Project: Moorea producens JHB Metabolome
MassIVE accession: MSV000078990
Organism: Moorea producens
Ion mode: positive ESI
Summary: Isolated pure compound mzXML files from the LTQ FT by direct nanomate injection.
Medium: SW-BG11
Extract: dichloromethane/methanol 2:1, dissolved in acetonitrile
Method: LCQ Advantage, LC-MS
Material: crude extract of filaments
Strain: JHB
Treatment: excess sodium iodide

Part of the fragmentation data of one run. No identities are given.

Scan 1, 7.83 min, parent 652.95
355.738	127
393.770	502
549.001	259
550.753	140
556.962	140
573.193	182
592.873	935
594.771	140
611.073	111
617.067	999

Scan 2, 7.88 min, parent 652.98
349.781	259
351.913	269
393.057	329
410.995	232
458.678	170
553.105	214
584.567	155
593.009	999
609.027	360
617.197	284

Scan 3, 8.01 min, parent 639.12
196.125	402
214.140	219
380.094	209
390.038	83
402.083	112
419.865	490
425.785	107
438.032	999
462.562	128
570.892	118

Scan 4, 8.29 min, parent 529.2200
241.164	116
288.990	139
315.917	137
371.415	142
408.281	184
414.054	999
414.880	480
460.685	267
488.233	155
529.216	731

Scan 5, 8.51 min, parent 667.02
372.013	55
406.057	43
407.985	181
562.995	69
569.052	47
606.002	142
606.945	999
624.917	89

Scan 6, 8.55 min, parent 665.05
370.087	90
405.988	269
465.993	64
561.123	51
568.991	108
587.083	43
604.915	999
622.832	53
628.883	63

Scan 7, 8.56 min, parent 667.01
407.980	249
562.985	61
569.078	44
571.071	70
588.959	45
606.068	208
606.985	999
624.932	54
630.922	49

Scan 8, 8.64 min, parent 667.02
408.021	204
467.927	41
563.056	65
569.140	42
571.015	68
606.033	224
606.960	999
625.019	63
630.946	46

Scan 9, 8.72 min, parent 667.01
370.054	57
372.051	44
407.976	247
563.016	66
569.052	46
571.083	72
606.057	200
606.989	999
624.951	59

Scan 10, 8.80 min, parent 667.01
369.896	41
407.252	46
407.985	177
563.015	60
571.016	85
588.916	44
606.034	186
606.958	999
624.938	64
630.880	42

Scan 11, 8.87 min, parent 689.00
651.095	711
652.147	586
653.065	999

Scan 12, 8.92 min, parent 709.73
261.844	147
449.835	193
524.667	83
569.021	302
570.035	114
604.959	223
629.044	205
648.910	999
650.197	89
666.776	64

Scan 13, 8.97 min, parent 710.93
370.694	78
414.033	71
451.182	84
451.919	73
510.742	98
569.045	224
570.886	158
628.844	114
650.089	112
650.991	999

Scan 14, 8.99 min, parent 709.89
261.976	173
370.016	136
431.785	141
450.755	122
568.988	360
570.159	205
628.916	145
648.860	999
649.853	339
667.135	165

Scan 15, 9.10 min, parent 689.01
651.027	761
652.055	418
653.037	999

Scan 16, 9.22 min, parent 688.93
651.027	698
652.108	536
653.050	999

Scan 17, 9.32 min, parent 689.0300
651.047	503
652.183	274
653.028	999

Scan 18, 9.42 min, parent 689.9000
411.656	53
563.691	136
608.951	107
651.121	860
652.216	506
653.123	999
654.136	187

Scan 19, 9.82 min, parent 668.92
409.863	139
509.155	172
527.846	158
564.139	207
566.939	176
571.188	167
607.149	347
607.966	167
608.904	999
625.345	243

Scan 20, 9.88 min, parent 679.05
196.010	51
217.840	48
370.071	110
405.910	385
465.797	127
557.104	62
582.975	86
600.927	98
618.994	999
636.817	66

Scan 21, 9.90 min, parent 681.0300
371.873	77
406.220	56
407.002	121
407.981	209
548.896	70
585.025	64
602.878	98
620.007	290
620.965	999
638.994	68

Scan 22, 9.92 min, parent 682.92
217.792	95
371.811	88
407.939	191
408.963	118
409.893	91
605.110	73
621.102	143
621.938	924
622.929	999
644.947	97

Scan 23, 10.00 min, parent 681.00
407.836	123
421.935	66
577.093	63
620.025	324
621.002	999
638.975	77

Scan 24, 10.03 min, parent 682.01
195.851	72
372.018	72
408.031	77
408.991	90
578.044	77
584.025	173
606.683	101
619.569	66
621.037	999
621.996	489

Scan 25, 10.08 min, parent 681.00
255.935	67
407.173	84
407.848	93
421.935	164
564.804	121
602.839	67
606.931	94
619.937	264
621.037	999
638.952	90

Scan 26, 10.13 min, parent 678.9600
406.028	81
419.851	225
479.911	75
560.814	168
582.989	125
597.119	61
600.813	89
618.913	999
651.222	66
674.576	62

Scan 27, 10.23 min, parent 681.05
219.889	105
318.809	73
407.793	239
421.293	224
494.720	178
565.003	140
603.064	89
620.089	373
621.021	999
644.344	149

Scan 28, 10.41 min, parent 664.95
217.864	229
370.091	129
404.974	93
405.976	999
466.031	332
560.864	121
569.162	176
605.019	934
606.919	104
646.905	122

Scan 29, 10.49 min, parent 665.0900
405.989	433
445.184	132
470.722	81
535.771	91
542.865	112
549.737	68
604.970	999
621.079	91
622.769	63
628.593	127

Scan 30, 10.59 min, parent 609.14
182.087	85
200.021	233
408.051	253
409.962	127
425.217	84
425.963	426
546.986	96
553.005	78
554.996	86
590.986	999

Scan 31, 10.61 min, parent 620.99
213.936	165
407.657	80
481.226	161
516.797	45
549.157	266
561.046	999
579.174	54
584.833	241
603.042	69

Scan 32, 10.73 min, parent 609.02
182.073	123
184.051	166
199.951	210
408.044	254
409.932	103
424.894	81
425.891	501
547.024	78
555.095	59
590.934	999

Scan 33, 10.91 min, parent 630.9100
593.100	865
594.138	315
595.104	999

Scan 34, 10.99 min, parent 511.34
270.876	67
414.191	999
415.191	193
475.378	54
479.232	180
480.127	44

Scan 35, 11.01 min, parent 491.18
207.924	293
208.970	87
392.291	133
393.184	471
394.043	999

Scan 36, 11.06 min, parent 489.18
207.938	331
391.411	93
392.078	999
457.060	101

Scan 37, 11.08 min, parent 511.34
347.134	53
414.167	999
415.239	167
475.325	75
479.199	177
480.280	66

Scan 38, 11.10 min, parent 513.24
230.230	60
348.875	79
369.210	46
415.207	349
416.155	661
417.196	106
480.150	111
481.146	135
481.971	51
513.241	999

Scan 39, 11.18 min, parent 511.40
347.175	50
348.158	74
414.123	999
415.166	209
442.697	93
471.524	48
475.359	199
479.138	238
480.222	152

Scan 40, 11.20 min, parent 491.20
207.979	305
208.804	108
356.219	99
392.934	326
394.094	999
422.423	58
459.236	106
488.019	61

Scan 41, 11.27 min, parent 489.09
392.093	999
456.851	139

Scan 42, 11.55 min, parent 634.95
218.006	66
307.080	60
370.176	47
394.068	41
405.976	129
530.904	55
539.119	100
574.988	999
592.853	100
598.682	65

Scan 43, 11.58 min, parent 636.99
406.045	143
408.008	166
467.951	48
576.845	999
594.972	62

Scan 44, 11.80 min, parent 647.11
232.116	42
537.000	53
609.048	621
610.222	226
611.115	999

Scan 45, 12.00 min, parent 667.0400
200.039	57
218.045	51
371.984	86
408.021	239
467.763	109
563.068	87
598.657	59
605.983	117
606.964	999
631.008	49

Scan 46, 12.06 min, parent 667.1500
241.928	41
369.891	54
406.795	58
407.821	203
468.061	136
562.820	49
606.892	999

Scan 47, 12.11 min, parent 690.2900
367.728	94
549.416	502
564.590	112
569.300	68
610.520	70
651.913	779
653.060	97
654.151	999

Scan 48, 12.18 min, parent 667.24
220.223	86
370.214	85
404.495	125
407.821	182
530.688	51
544.953	63
606.968	999
611.224	51
628.753	70
631.086	176

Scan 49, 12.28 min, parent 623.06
183.927	488
196.011	263
426.094	121
524.851	183
537.225	172
549.251	299
561.228	179
562.661	359
592.094	151
604.924	999

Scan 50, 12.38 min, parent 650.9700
217.940	48
371.997	48
407.155	54
408.013	338
467.845	76
547.023	58
590.017	206
590.961	999
608.852	70
613.037	53

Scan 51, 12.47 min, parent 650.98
217.969	53
406.938	58
407.944	325
467.955	117
553.024	89
589.994	222
590.944	999
608.814	117
612.143	46
615.011	42

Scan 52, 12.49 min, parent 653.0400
218.124	162
371.944	165
407.805	196
409.806	196
467.959	177
469.873	181
554.990	182
592.452	999
593.179	942
609.822	202

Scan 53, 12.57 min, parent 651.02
406.926	103
407.757	225
409.891	103
452.021	153
552.703	182
590.957	999
607.051	75
608.996	85
613.138	79
632.958	81

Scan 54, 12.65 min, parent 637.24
355.982	45
369.250	70
376.337	51
472.556	64
473.328	986
474.283	46
509.296	86
539.971	999
601.082	56
605.071	359

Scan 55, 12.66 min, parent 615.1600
407.817	45
517.067	103
517.896	999
579.352	52

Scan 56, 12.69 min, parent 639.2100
270.863	85
369.332	99
376.321	83
473.226	576
474.262	663
475.308	198
541.031	561
542.004	999
606.054	164
607.015	185

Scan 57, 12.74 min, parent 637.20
369.366	53
371.987	48
376.098	56
383.368	49
471.144	41
473.208	999
539.993	874
601.103	52
605.056	202

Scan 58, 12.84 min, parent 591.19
270.788	90
376.301	102
426.510	54
427.323	64
473.360	999
474.392	165
493.099	123
494.031	953
555.239	72
559.073	270

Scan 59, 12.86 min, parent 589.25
376.351	43
425.125	89
441.311	51
471.228	58
473.276	908
492.021	999
509.174	91
553.127	100
557.011	186

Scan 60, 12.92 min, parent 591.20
376.286	56
427.290	114
473.332	852
474.441	115
475.461	70
493.047	170
494.028	999
508.959	53
555.238	109
559.067	199
